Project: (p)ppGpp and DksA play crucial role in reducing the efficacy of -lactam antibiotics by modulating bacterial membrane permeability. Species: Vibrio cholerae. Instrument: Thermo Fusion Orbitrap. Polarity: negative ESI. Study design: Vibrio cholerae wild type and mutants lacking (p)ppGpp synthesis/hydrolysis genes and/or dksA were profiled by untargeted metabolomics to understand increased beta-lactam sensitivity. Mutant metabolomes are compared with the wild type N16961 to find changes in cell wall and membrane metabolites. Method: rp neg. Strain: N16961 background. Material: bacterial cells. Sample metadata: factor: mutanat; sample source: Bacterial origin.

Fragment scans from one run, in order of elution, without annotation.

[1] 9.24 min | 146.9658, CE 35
| M/Z | Intensity (%) |
| ----- | ----- |
| 61.988 | 100.0 |

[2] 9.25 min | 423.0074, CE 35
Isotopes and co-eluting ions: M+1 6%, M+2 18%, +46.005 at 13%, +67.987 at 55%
| M/Z | Intensity (%) |
| ----- | ----- |
| 52.912 | 3.6 |
| 61.988 | 13.3 |
| 66.072 | 3.5 |
| 81.072 | 4.1 |
| 92.928 | 4.1 |
| 92.995 | 6.0 |
| 112.148 | 4.0 |
| 228.989 | 8.0 |
| 230.748 | 4.0 |
| 248.996 | 11.9 |
| 256.984 | 8.2 |
| 276.991 | 4.7 |
| 278.986 | 100.0 |
| 292.983 | 8.8 |
| 296.997 | 3.9 |
| 298.992 | 87.3 |
| 299.996 | 6.0 |
| 318.998 | 30.5 |
| 339.006 | 7.8 |
| 342.981 | 5.8 |
| 362.987 | 4.8 |
| 405.099 | 3.6 |

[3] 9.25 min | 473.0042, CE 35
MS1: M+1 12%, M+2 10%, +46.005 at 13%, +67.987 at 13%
| M/Z | Intensity (%) |
| ----- | ----- |
| 56.945 | 2.8 |
| 61.988 | 10.7 |
| 73.044 | 2.9 |
| 87.950 | 3.2 |
| 99.905 | 3.4 |
| 112.985 | 3.0 |
| 187.169 | 3.0 |
| 191.093 | 2.9 |
| 198.102 | 3.6 |
| 204.989 | 3.3 |
| 232.984 | 3.9 |
| 278.985 | 12.1 |
| 282.980 | 3.1 |
| 289.010 | 3.7 |
| 298.992 | 8.3 |
| 306.981 | 7.9 |
| 328.983 | 100.0 |
| 340.983 | 3.1 |
| 348.989 | 53.7 |
| 368.995 | 25.1 |
| 372.970 | 3.8 |
| 412.709 | 3.1 |

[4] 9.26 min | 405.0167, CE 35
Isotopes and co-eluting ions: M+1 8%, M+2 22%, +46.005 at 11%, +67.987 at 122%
| M/Z | Intensity (%) |
| ----- | ----- |
| 61.988 | 28.8 |
| 92.995 | 21.6 |
| 166.992 | 10.3 |
| 181.008 | 10.5 |
| 186.999 | 10.9 |
| 204.989 | 16.3 |
| 216.989 | 11.4 |
| 232.984 | 19.3 |
| 240.989 | 92.6 |
| 254.986 | 80.2 |
| 258.999 | 10.5 |
| 260.995 | 91.1 |
| 270.981 | 11.7 |
| 278.987 | 10.8 |
| 281.002 | 100.0 |
| 298.975 | 10.2 |
| 301.008 | 26.8 |
| 304.985 | 14.9 |
| 320.978 | 21.0 |
| 323.347 | 10.0 |
| 324.990 | 12.7 |
| 344.977 | 13.1 |

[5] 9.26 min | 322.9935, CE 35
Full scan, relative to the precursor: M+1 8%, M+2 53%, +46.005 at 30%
| M/Z | Intensity (%) |
| ----- | ----- |
| 61.988 | 100.0 |
| 62.989 | 22.7 |
| 68.995 | 32.1 |
| 102.956 | 19.0 |
| 116.995 | 27.9 |
| 119.946 | 76.8 |
| 154.992 | 69.2 |
| 166.993 | 24.2 |
| 174.998 | 43.8 |
| 178.992 | 60.5 |
| 192.989 | 48.5 |
| 198.999 | 46.5 |
| 210.994 | 19.6 |
| 216.989 | 56.1 |
| 219.004 | 40.2 |
| 239.012 | 24.7 |
| 242.987 | 18.3 |
| 254.986 | 42.7 |
| 262.994 | 20.0 |
| 282.981 | 96.4 |
| 302.987 | 64.6 |
| 322.992 | 18.9 |

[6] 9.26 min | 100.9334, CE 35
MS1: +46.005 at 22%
| M/Z | Intensity (%) |
| ----- | ----- |
| 51.372 | 100.0 |
| 55.366 | 80.9 |
| 59.768 | 90.3 |
| 60.458 | 89.2 |
| 61.188 | 91.0 |
| 66.269 | 94.2 |
| 68.792 | 81.5 |
| 76.751 | 83.6 |

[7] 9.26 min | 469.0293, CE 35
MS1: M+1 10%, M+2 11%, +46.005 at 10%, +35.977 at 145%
| M/Z | Intensity (%) |
| ----- | ----- |
| 61.988 | 55.9 |
| 112.985 | 24.6 |
| 129.975 | 83.6 |
| 197.963 | 9.7 |
| 228.989 | 10.6 |
| 248.995 | 12.8 |
| 256.985 | 9.0 |
| 264.989 | 61.0 |
| 266.986 | 19.8 |
| 278.986 | 54.3 |
| 280.985 | 11.5 |
| 284.995 | 71.6 |
| 294.980 | 13.2 |
| 298.993 | 14.2 |
| 300.990 | 8.7 |
| 305.002 | 100.0 |
| 316.983 | 25.1 |
| 325.008 | 63.5 |
| 344.977 | 38.1 |
| 345.014 | 28.2 |
| 364.984 | 18.3 |
| 365.021 | 9.7 |

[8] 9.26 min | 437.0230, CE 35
| M/Z | Intensity (%) |
| ----- | ----- |
| 61.988 | 41.4 |
| 68.995 | 11.3 |
| 112.985 | 12.6 |
| 149.987 | 13.3 |
| 164.927 | 42.2 |
| 174.956 | 18.1 |
| 216.989 | 30.1 |
| 217.235 | 11.6 |
| 232.915 | 13.7 |
| 252.989 | 58.9 |
| 264.990 | 13.8 |
| 266.986 | 100.0 |
| 272.995 | 96.1 |
| 286.992 | 30.2 |
| 290.986 | 14.6 |
| 293.001 | 56.7 |
| 304.983 | 18.8 |
| 313.008 | 51.8 |
| 332.979 | 43.0 |
| 333.014 | 10.8 |
| 352.984 | 14.6 |
| 357.000 | 14.7 |

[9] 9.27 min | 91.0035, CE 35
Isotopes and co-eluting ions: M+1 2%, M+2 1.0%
| M/Z | Intensity (%) |
| ----- | ----- |
| 51.887 | 89.3 |
| 52.133 | 100.0 |
| 58.583 | 100.0 |
| 64.639 | 96.1 |
| 68.377 | 89.8 |
| 74.594 | 87.0 |
| 79.662 | 95.6 |

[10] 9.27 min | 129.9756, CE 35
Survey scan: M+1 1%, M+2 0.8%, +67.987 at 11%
| M/Z | Intensity (%) |
| ----- | ----- |
| 61.988 | 100.0 |

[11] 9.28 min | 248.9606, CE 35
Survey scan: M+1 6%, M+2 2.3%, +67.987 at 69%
| M/Z | Intensity (%) |
| ----- | ----- |
| 92.920 | 2.0 |
| 112.985 | 100.0 |
| 136.910 | 2.7 |

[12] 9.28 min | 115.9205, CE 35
| M/Z | Intensity (%) |
| ----- | ----- |
| 52.905 | 14.8 |
| 95.046 | 14.0 |
| 99.925 | 100.0 |
| 115.920 | 89.9 |

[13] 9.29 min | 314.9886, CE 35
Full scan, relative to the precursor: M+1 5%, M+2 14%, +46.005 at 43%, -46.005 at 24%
| M/Z | Intensity (%) |
| ----- | ----- |
| 61.988 | 16.6 |
| 68.995 | 100.0 |
| 71.931 | 11.7 |
| 100.070 | 11.7 |
| 107.058 | 12.4 |
| 108.062 | 13.2 |
| 112.985 | 83.6 |
| 171.118 | 15.4 |
| 178.993 | 14.3 |
| 203.180 | 12.7 |
| 204.877 | 14.5 |
| 206.988 | 13.9 |
| 263.031 | 14.2 |
| 314.988 | 21.3 |

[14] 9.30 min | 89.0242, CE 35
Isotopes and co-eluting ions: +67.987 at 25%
| M/Z | Intensity (%) |
| ----- | ----- |
| 59.013 | 22.6 |
| 59.903 | 18.6 |
| 89.024 | 100.0 |
| 89.027 | 16.9 |

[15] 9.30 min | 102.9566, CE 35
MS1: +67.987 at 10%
| M/Z | Intensity (%) |
| ----- | ----- |
| 52.475 | 94.7 |
| 65.267 | 100.0 |
| 70.197 | 88.8 |
| 85.382 | 88.0 |

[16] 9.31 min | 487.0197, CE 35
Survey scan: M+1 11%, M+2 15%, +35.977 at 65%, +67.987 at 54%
| M/Z | Intensity (%) |
| ----- | ----- |
| 61.988 | 19.8 |
| 112.985 | 6.1 |
| 146.965 | 18.3 |
| 154.992 | 6.2 |
| 252.989 | 7.9 |
| 266.986 | 12.8 |
| 272.995 | 9.2 |
| 280.984 | 5.3 |
| 290.986 | 6.2 |
| 300.990 | 5.6 |
| 302.986 | 88.1 |
| 314.986 | 4.9 |
| 316.984 | 23.3 |
| 318.981 | 5.4 |
| 322.992 | 100.0 |
| 338.984 | 5.0 |
| 340.983 | 5.8 |
| 342.998 | 63.5 |
| 363.005 | 40.2 |
| 383.011 | 10.2 |
| 406.235 | 8.4 |
| 407.237 | 6.2 |

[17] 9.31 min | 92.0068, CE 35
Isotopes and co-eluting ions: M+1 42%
| M/Z | Intensity (%) |
| ----- | ----- |
| 52.065 | 100.0 |
| 52.747 | 89.2 |
| 53.669 | 79.6 |
| 62.127 | 85.3 |
| 68.512 | 83.2 |
| 72.516 | 86.8 |
| 77.272 | 75.5 |
| 82.472 | 91.5 |

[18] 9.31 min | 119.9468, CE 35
| M/Z | Intensity (%) |
| ----- | ----- |
| 53.049 | 4.5 |
| 59.978 | 3.6 |
| 61.988 | 100.0 |
| 80.928 | 3.8 |

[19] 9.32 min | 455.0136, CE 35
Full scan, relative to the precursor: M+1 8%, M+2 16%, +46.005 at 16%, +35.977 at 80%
| M/Z | Intensity (%) |
| ----- | ----- |
| 61.988 | 13.1 |
| 112.985 | 10.0 |
| 192.989 | 5.7 |
| 227.201 | 14.8 |
| 233.753 | 4.6 |
| 240.989 | 8.9 |
| 242.987 | 4.5 |
| 254.986 | 7.7 |
| 268.984 | 4.8 |
| 281.002 | 5.9 |
| 282.982 | 4.6 |
| 288.990 | 5.7 |
| 290.986 | 100.0 |
| 304.983 | 25.1 |
| 306.982 | 6.5 |
| 310.992 | 48.7 |
| 328.983 | 5.6 |
| 330.998 | 47.1 |
| 346.992 | 4.6 |
| 351.005 | 13.5 |
| 354.981 | 6.9 |
| 374.987 | 6.1 |

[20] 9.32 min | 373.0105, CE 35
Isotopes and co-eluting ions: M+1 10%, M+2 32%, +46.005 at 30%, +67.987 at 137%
| M/Z | Intensity (%) |
| ----- | ----- |
| 92.995 | 18.7 |
| 131.997 | 9.9 |
| 146.961 | 12.5 |
| 154.992 | 12.2 |
| 174.956 | 21.8 |
| 178.992 | 13.8 |
| 192.989 | 12.9 |
| 204.990 | 13.1 |
| 216.989 | 16.1 |
| 228.989 | 100.0 |
| 242.986 | 43.0 |
| 244.983 | 13.4 |
| 248.995 | 96.6 |
| 254.985 | 11.2 |
| 264.989 | 19.2 |
| 266.986 | 39.0 |
| 269.002 | 57.4 |
| 289.009 | 10.8 |
| 292.985 | 20.4 |
| 304.982 | 11.6 |
| 332.978 | 22.4 |
| 358.293 | 10.4 |

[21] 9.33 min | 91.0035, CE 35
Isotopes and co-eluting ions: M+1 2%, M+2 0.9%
| M/Z | Intensity (%) |
| ----- | ----- |
| 57.753 | 95.8 |
| 58.362 | 93.9 |
| 60.819 | 100.0 |

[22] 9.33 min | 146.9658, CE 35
| M/Z | Intensity (%) |
| ----- | ----- |
| 61.988 | 100.0 |

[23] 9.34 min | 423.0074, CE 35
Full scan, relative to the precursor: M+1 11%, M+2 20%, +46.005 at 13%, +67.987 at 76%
| M/Z | Intensity (%) |
| ----- | ----- |
| 58.891 | 5.5 |
| 61.988 | 14.7 |
| 92.927 | 6.9 |
| 92.995 | 9.4 |
| 144.906 | 6.2 |
| 150.947 | 7.6 |
| 228.989 | 11.6 |
| 242.985 | 8.3 |
| 248.995 | 9.4 |
| 256.984 | 10.2 |
| 278.986 | 100.0 |
| 292.983 | 19.6 |
| 294.981 | 5.7 |
| 298.992 | 90.9 |
| 302.987 | 8.6 |
| 303.006 | 6.3 |
| 314.986 | 6.1 |
| 318.999 | 41.1 |
| 322.973 | 6.2 |
| 339.006 | 9.8 |
| 342.981 | 12.0 |
| 362.986 | 5.5 |

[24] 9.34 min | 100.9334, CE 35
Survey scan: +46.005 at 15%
| M/Z | Intensity (%) |
| ----- | ----- |
| 53.745 | 99.6 |
| 56.921 | 92.7 |
| 62.357 | 97.8 |
| 62.874 | 94.2 |
| 65.082 | 92.6 |
| 72.467 | 100.0 |

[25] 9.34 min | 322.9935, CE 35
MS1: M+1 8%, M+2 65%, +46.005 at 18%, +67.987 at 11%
| M/Z | Intensity (%) |
| ----- | ----- |
| 61.988 | 54.2 |
| 62.070 | 8.9 |
| 68.995 | 25.1 |
| 89.949 | 9.4 |
| 102.956 | 12.0 |
| 112.985 | 19.1 |
| 119.947 | 55.6 |
| 126.022 | 12.8 |
| 158.906 | 9.7 |
| 178.992 | 23.0 |
| 190.901 | 9.6 |
| 192.989 | 23.7 |
| 198.999 | 27.1 |
| 216.989 | 62.2 |
| 219.005 | 14.3 |
| 219.979 | 11.4 |
| 254.986 | 30.3 |
| 262.994 | 13.1 |
| 282.981 | 100.0 |
| 283.984 | 10.9 |
| 302.987 | 24.1 |

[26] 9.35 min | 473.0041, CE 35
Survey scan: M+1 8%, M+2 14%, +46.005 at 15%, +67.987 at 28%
| M/Z | Intensity (%) |
| ----- | ----- |
| 61.988 | 11.4 |
| 84.105 | 2.8 |
| 129.127 | 2.9 |
| 204.989 | 5.5 |
| 207.170 | 2.8 |
| 240.989 | 3.1 |
| 244.982 | 3.7 |
| 264.991 | 4.9 |
| 278.986 | 13.6 |
| 298.992 | 8.7 |
| 306.981 | 4.7 |
| 326.985 | 4.9 |
| 328.983 | 100.0 |
| 348.989 | 55.2 |
| 349.991 | 3.3 |
| 352.984 | 4.8 |
| 364.982 | 4.3 |
| 368.995 | 26.0 |
| 389.002 | 3.5 |
| 392.978 | 5.0 |
| 412.983 | 4.1 |

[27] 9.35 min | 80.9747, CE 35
| M/Z | Intensity (%) |
| ----- | ----- |
| 51.279 | 93.4 |
| 52.479 | 93.4 |
| 57.026 | 83.2 |
| 57.176 | 78.0 |
| 59.300 | 83.9 |
| 62.409 | 80.8 |
| 69.803 | 82.1 |
| 75.124 | 100.0 |

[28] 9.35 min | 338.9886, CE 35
| M/Z | Intensity (%) |
| ----- | ----- |
| 50.052 | 7.6 |
| 51.958 | 7.8 |
| 61.988 | 13.6 |
| 73.044 | 8.9 |
| 74.987 | 7.8 |
| 92.995 | 10.4 |
| 116.995 | 11.8 |
| 154.992 | 16.6 |
| 182.987 | 13.0 |
| 183.012 | 100.0 |
| 204.989 | 21.1 |
| 232.984 | 18.1 |
| 242.247 | 8.5 |
| 254.986 | 23.1 |
| 270.981 | 14.2 |
| 274.992 | 10.9 |
| 278.986 | 35.7 |
| 279.004 | 10.5 |
| 298.975 | 15.6 |
| 298.993 | 27.7 |
| 319.000 | 10.5 |
| 336.031 | 9.1 |

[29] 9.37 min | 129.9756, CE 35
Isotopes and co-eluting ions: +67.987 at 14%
| M/Z | Intensity (%) |
| ----- | ----- |
| 61.988 | 100.0 |

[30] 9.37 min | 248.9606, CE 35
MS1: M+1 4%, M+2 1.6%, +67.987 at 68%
| M/Z | Intensity (%) |
| ----- | ----- |
| 92.919 | 2.1 |
| 112.985 | 100.0 |
| 136.909 | 2.7 |
| 168.872 | 2.1 |
| 177.092 | 7.5 |
| 205.086 | 4.5 |
